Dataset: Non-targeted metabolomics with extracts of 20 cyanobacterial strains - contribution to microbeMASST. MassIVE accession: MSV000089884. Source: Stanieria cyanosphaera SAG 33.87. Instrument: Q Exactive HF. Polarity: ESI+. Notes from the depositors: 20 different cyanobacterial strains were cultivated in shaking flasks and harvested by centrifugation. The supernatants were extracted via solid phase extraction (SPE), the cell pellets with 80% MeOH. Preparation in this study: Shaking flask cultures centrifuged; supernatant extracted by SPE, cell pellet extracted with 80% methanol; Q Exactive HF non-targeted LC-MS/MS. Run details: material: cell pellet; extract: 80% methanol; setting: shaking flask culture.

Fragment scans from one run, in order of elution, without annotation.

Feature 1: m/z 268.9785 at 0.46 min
Tall (>25%): 268.978
Short (<5%): 266.999,254.963,175.909,126.057,68.067

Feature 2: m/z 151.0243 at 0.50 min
Tall (>25%): 151.024,123.081,109.065,105.070,95.086,81.071
Medium (5-25%): 117.967,109.102,89.029,67.055

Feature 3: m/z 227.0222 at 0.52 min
Tall (>25%): 227.021
Medium (5-25%): 220.974,216.892,210.990,203.938,121.919,86.097

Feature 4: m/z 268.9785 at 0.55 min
Tall (>25%): 268.978
Short (<5%): 266.998,254.960,224.222,102.954

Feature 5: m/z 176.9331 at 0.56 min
Tall (>25%): 176.933,171.996,159.116,131.085,128.951,59.050
Medium (5-25%): 153.956,149.023,146.961,130.982,79.873

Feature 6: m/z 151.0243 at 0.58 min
Tall (>25%): 151.024,123.080,117.966,109.065,105.070,95.086
Medium (5-25%): 128.018,123.118,109.101,95.049,91.057,81.071,67.055

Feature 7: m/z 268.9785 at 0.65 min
Tall (>25%): 268.978
Short (<5%): 266.999,254.962,224.227,111.941,56.999

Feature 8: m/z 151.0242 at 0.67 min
Tall (>25%): 151.025,109.065,107.086,95.086,81.070
Medium (5-25%): 128.020,126.908,123.081,117.966,116.967,109.102,105.070,104.955,95.050,67.055

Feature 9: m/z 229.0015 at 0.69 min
Tall (>25%): 229.001
Medium (5-25%): 221.270,221.249,186.952
Short (<5%): 106.109

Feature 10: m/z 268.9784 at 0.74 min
Tall (>25%): 268.978
Short (<5%): 267.000,230.885,224.232,187.804,130.838,84.039

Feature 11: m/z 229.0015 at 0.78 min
Tall (>25%): 229.001
Medium (5-25%): 224.212,190.983,121.900
Short (<5%): 121.100

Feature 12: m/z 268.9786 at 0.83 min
Tall (>25%): 268.978
Medium (5-25%): 220.209
Short (<5%): 259.262,245.775,132.988

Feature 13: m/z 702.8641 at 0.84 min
Tall (>25%): 226.952,158.964,90.977
Medium (5-25%): 362.926

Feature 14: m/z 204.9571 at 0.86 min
Tall (>25%): 90.977
Medium (5-25%): 84.081
Short (<5%): 178.131,130.086

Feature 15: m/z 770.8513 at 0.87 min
Tall (>25%): 226.951,158.964,90.977
Medium (5-25%): 362.927
Short (<5%): 294.938,124.923,122.925

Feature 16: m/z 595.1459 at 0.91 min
Tall (>25%): 527.159,365.105
Medium (5-25%): 267.046,203.053
Short (<5%): 252.077,185.042

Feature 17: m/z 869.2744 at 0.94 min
Tall (>25%): 527.159,365.105
Medium (5-25%): 203.052
Short (<5%): 707.184,185.042

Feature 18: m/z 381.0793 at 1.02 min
Tall (>25%): 381.080,216.792
Medium (5-25%): 303.326,219.028,216.817,201.016,56.990

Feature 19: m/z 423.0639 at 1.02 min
Tall (>25%): 365.105,203.053
Medium (5-25%): 185.042
Short (<5%): 303.321,212.124,203.074,135.940,134.013,80.948

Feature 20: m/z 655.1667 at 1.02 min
Tall (>25%): 313.051,265.030
Medium (5-25%): 283.040,150.997
Short (<5%): 581.729,365.105,350.329,295.039,277.030,224.267,120.987,104.993

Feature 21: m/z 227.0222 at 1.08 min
Tall (>25%): 227.019
Medium (5-25%): 222.840,167.054,129.129,122.941,86.097,69.070,61.011

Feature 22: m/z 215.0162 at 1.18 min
Tall (>25%): 215.016
Medium (5-25%): 186.990,125.096,116.053,98.122,97.102,91.065,83.086,74.097,72.081,70.065,58.066

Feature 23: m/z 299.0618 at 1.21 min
Tall (>25%): 299.062
Medium (5-25%): 285.028,283.031,281.050,224.257,211.074,169.096,130.049,84.045,80.050

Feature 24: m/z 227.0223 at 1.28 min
Tall (>25%): 219.262,210.989,199.008,188.924,186.844,149.996,144.997,130.982,68.982

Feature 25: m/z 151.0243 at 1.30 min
Tall (>25%): 91.058,73.047
Medium (5-25%): 151.024,122.984,98.984,61.011
Short (<5%): 138.951,135.928,128.020,123.080,120.941,109.102,109.066,95.086,75.027,67.055

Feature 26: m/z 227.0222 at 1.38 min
Tall (>25%): 227.019
Medium (5-25%): 220.883,210.991,183.116,105.015,95.974,86.097,69.071

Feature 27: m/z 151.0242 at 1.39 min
Tall (>25%): 91.058,73.047
Medium (5-25%): 151.024,122.985,98.984,61.011
Short (<5%): 120.940,109.101,105.070,95.086,81.070,75.044

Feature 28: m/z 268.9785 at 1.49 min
Tall (>25%): 268.978
Medium (5-25%): 137.065,136.062
Short (<5%): 266.999,155.873,77.986,61.036

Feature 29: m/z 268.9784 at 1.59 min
Tall (>25%): 268.978
Short (<5%): 241.300,163.019,136.062,124.961,103.851,67.933

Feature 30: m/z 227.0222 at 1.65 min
Tall (>25%): 227.021
Medium (5-25%): 210.991,116.071,86.097,84.045,66.082
